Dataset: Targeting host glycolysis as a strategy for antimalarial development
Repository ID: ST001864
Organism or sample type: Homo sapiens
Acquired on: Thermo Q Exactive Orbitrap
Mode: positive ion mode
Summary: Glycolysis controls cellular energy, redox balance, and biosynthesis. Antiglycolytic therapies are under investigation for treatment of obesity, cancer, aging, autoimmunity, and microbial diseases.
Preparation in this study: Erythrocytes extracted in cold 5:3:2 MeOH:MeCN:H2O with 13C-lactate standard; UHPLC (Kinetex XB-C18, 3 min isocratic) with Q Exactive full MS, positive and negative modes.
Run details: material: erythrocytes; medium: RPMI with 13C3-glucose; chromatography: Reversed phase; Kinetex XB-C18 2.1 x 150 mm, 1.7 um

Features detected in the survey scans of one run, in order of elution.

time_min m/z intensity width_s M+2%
1.96 266.233 7.3e4 3 -
1.97 201.008 1.1e5 15 -
1.97 344.091 1.1e5 7 -
1.98 112.018 2.1e5 38 -
1.98 154.967 1.6e5 50 -
1.98 78.000 1.5e5 24 -
1.98 99.014 1.3e5 13 -
1.98 173.985 1.1e5 34 -
1.98 73.029 9.4e4 35 -
1.98 100.933 7.7e4 10 -
1.99 193.143 7.8e4 7 -
1.99 158.118 7.7e4 4 -
1.99 169.159 6.9e4 5 -
2.00 256.081 1.4e5 12 -
2.00 119.090 8.8e4 3 -
2.00 143.118 8.5e4 10 -
2.00 109.076 7.8e4 13 -
2.00 167.082 7.6e4 12 -
2.00 126.103 7.4e4 13 -
2.00 158.972 7.3e4 15 -
2.00 129.959 7.0e4 6 -
2.00 129.055 7.0e4 5 -
2.00 150.014 6.3e4 8 -
2.01 218.139 2.1e5 20 -
2.01 238.071 1.3e5 13 -
2.01 140.082 9.3e4 6 -
2.01 160.972 8.6e4 6 -
2.01 154.061 6.8e4 8 -
2.01 102.999 6.1e4 6 -
2.02 164.079 7.7e4 9 -
2.02 171.113 7.6e4 12 -
2.02 148.097 6.7e4 6 -
2.05 131.053 1.3e5 12 -
2.06 155.974 2.9e5 45 -
2.06 125.961 2.8e5 48 -
2.06 322.107 1.7e5 7 -
2.06 117.960 1.5e5 45 -
2.06 112.967 1.5e5 39 -
2.06 271.001 1.0e5 10 -
2.06 144.081 8.5e4 7 -
2.06 177.127 8.5e4 8 -
2.06 111.092 7.8e4 7 -
2.06 97.970 7.8e4 8 -
2.06 126.066 6.6e4 8 -
2.07 156.991 1.7e5 38 -
2.07 133.975 1.3e5 39 -
2.07 91.505 1.0e5 12 -
2.07 76.999 6.9e4 4 -
2.08 157.974 1.9e5 11 -
2.08 163.965 1.7e5 12 -
2.08 140.996 1.7e5 35 -
2.08 125.964 1.5e5 51 -
2.08 98.962 1.4e5 29 -
2.08 195.993 1.2e5 46 -
2.08 144.957 1.2e5 35 -
2.08 287.889 1.0e5 3 -
2.08 121.966 1.0e5 52 -
2.08 276.897 9.4e4 12 -
2.08 147.044 8.4e4 8 -
2.08 221.154 8.3e4 8 -
2.08 105.498 8.1e4 8 -
2.08 116.002 7.5e4 12 -
2.08 241.216 7.3e4 6 -
2.08 192.160 6.7e4 4 -
2.11 122.060 2.4e5 9 -
2.12 84.064 6.5e4 6 -
2.13 129.053 7.4e4 8 -
2.14 303.058 2.2e5 44 -
2.14 100.012 1.5e5 49 -
2.14 114.967 1.4e5 25 -
2.14 156.042 8.4e4 23 -
2.14 128.971 6.9e4 10 -
2.15 145.955 1.5e5 23 -
2.15 108.959 1.2e5 45 -
2.15 110.522 8.9e4 8 -
2.15 122.547 8.2e4 5 -
2.15 89.941 7.8e4 20 -
2.15 130.123 7.6e4 16 -
2.15 191.164 7.5e4 10 -
2.15 419.315 7.1e4 7 -
2.15 145.104 6.8e4 11 -
2.15 173.081 6.2e4 5 -
2.16 122.060 2.3e5 6 -
2.16 140.962 1.7e5 22 -
2.16 162.968 1.0e5 41 -
2.16 163.050 6.9e4 18 -
2.17 126.972 2.7e5 46 -
2.17 180.990 1.6e5 17 -
2.17 126.956 9.8e4 41 -
2.17 100.933 9.5e4 25 -
2.17 129.055 8.3e4 8 -
2.17 141.951 6.2e4 15 -
2.19 116.962 6.9e4 7 -
2.19 116.090 6.7e4 8 -
2.19 147.076 5.7e4 7 -
2.20 128.082 7.7e4 21 -
2.20 82.538 6.7e4 19 -
2.21 183.081 8.3e4 25 -
2.21 85.041 6.7e4 12 -
2.21 287.162 6.6e4 5 -
2.22 101.108 7.4e4 25 -
2.22 223.169 6.1e4 5 -
2.23 107.951 2.8e5 49 -
2.23 87.005 2.4e5 27 -
2.23 163.940 1.8e5 36 -
2.23 118.968 1.2e5 46 -
2.23 122.020 1.0e5 45 -
2.23 287.889 9.7e4 17 -
2.23 120.981 8.5e4 35 -
2.23 169.159 7.0e4 5 -
2.23 189.066 6.3e4 5 -
2.23 209.190 6.3e4 5 -
2.24 160.973 7.6e4 15 -
2.24 193.144 6.8e4 13 -
2.25 139.087 9.3e4 35 -
2.25 241.216 7.6e4 5 -
2.26 99.014 1.3e5 9 -
2.26 126.103 9.3e4 41 -
2.26 131.123 7.5e4 6 -
2.26 192.160 6.7e4 6 -
2.27 221.973 6.8e4 4 -
2.28 233.113 1.2e5 5 -
2.28 117.935 6.1e4 5 -
2.28 173.081 6.1e4 3 -
2.29 131.086 8.4e4 11 -
2.29 142.098 6.2e4 9 -
2.31 150.014 9.3e4 20 -
2.31 266.233 9.1e4 37 -
2.31 191.082 7.0e4 13 -
2.31 75.058 6.6e4 14 -
2.33 156.966 1.5e5 40 -
2.33 275.889 8.7e4 17 -
2.34 122.060 2.5e5 9 -
2.34 153.956 1.3e5 30 -
2.34 303.884 1.3e5 41 -
2.34 276.897 8.7e4 14 -
2.34 129.054 8.6e4 12 -
2.34 129.959 8.1e4 3 -
2.34 392.287 6.4e4 9 -
2.35 72.938 2.0e5 45 -
2.35 176.985 1.2e5 29 -
2.35 99.014 1.1e5 20 -
2.35 161.012 9.1e4 29 -
2.35 97.969 8.9e4 21 -
2.35 79.520 7.3e4 8 -
2.37 97.515 1.2e5 46 -
2.37 158.003 1.0e5 31 -
2.37 164.079 7.4e4 16 -
2.37 115.059 7.1e4 20 -
2.37 108.045 6.2e4 6 -
2.37 287.162 5.9e4 5 -
2.38 317.115 2.0e5 8 -
2.39 301.141 2.8e5 8 -
2.39 140.046 5.9e4 14 -
2.41 199.988 2.6e5 43 -
2.41 133.105 5.9e4 10 -
2.42 116.967 2.1e5 42 -
2.42 142.962 1.6e5 22 -
2.42 129.055 1.0e5 12 -
2.42 158.972 9.3e4 22 -
2.42 229.216 7.4e4 12 -
2.42 245.078 6.8e4 12 -
2.42 152.128 6.7e4 13 -
2.42 158.118 6.1e4 10 -
2.43 120.024 9.8e4 50 -
2.46 334.043 1.5e5 12 -
2.46 101.097 6.4e4 7 -
2.47 99.532 2.0e5 34 -
2.47 142.098 6.5e4 8 -
2.49 126.092 5.3e4 6 -
2.50 326.057 1.4e5 14 -
2.50 238.928 9.9e4 19 -
2.50 210.933 8.3e4 16 -
2.50 186.076 5.8e4 7 -
2.51 75.058 6.2e4 7 -
2.51 189.066 5.7e4 5 -
2.52 103.059 6.1e4 8 -
2.55 211.941 2.5e5 24 -
2.56 195.968 2.8e5 23 -
2.56 154.942 2.4e5 20 -
2.56 177.958 2.3e5 19 -
2.56 136.931 7.9e4 7 -
2.56 377.262 6.2e4 4 -
2.56 131.071 5.7e4 5 -
2.58 218.984 1.4e5 20 -
2.58 201.008 7.0e4 9 -
2.58 327.008 6.0e4 9 -
2.59 252.944 5.9e4 6 -
2.59 117.070 5.7e4 9 -
2.61 236.957 9.7e4 22 -
2.61 129.054 8.4e4 5 -
2.61 173.021 7.7e4 21 -
2.61 174.113 6.3e4 13 -
2.61 183.113 6.1e4 5 -
2.61 223.963 5.7e4 9 -
2.61 173.117 5.1e4 3 -
2.62 156.077 6.2e4 7 -
2.63 234.957 1.8e5 24 -
2.63 268.891 6.3e4 7 -
2.64 213.941 1.3e5 23 -
2.64 291.907 1.1e5 16 -
2.64 231.903 9.6e4 16 -
2.64 188.128 6.2e4 8 -
2.64 148.933 6.0e4 13 -
2.64 178.058 5.3e4 8 -
2.65 120.967 7.1e4 12 -
2.65 186.076 6.3e4 13 -
2.68 155.118 5.5e4 19 -
2.71 131.123 6.4e4 7 -
2.71 87.064 5.6e4 7 -
2.73 103.059 6.1e4 13 -
2.73 183.077 6.0e4 11 -
2.73 189.066 5.4e4 7 -
2.73 131.071 5.3e4 18 -
2.73 186.112 5.0e4 5 -
2.73 182.081 4.9e4 7 -
2.75 71.086 6.1e4 4 -
2.75 219.196 4.8e4 6 -
2.76 286.958 6.0e4 13 -
2.77 85.085 4.6e4 7 -
2.78 79.012 7.0e4 7 -
2.78 131.123 6.1e4 5 -
2.78 149.091 5.5e4 9 -
2.78 257.247 4.6e4 6 -
2.80 105.037 9.7e4 35 -
2.80 373.098 6.2e4 13 -
2.81 100.080 7.2e4 4 -
2.81 105.070 5.3e4 11 -
2.82 204.087 5.1e4 3 -
2.83 165.066 4.6e4 8 -
2.85 186.112 5.0e4 4 -
2.87 185.128 5.5e4 5 -
2.88 100.080 5.9e4 5 -
2.89 151.148 5.0e4 12 -
2.91 144.938 5.1e4 6 -
2.92 168.940 4.6e4 5 -
2.93 257.247 4.4e4 4 -
2.94 170.958 5.4e4 5 -
2.97 142.098 4.1e4 6 -
2.97 125.043 4.1e4 5 -
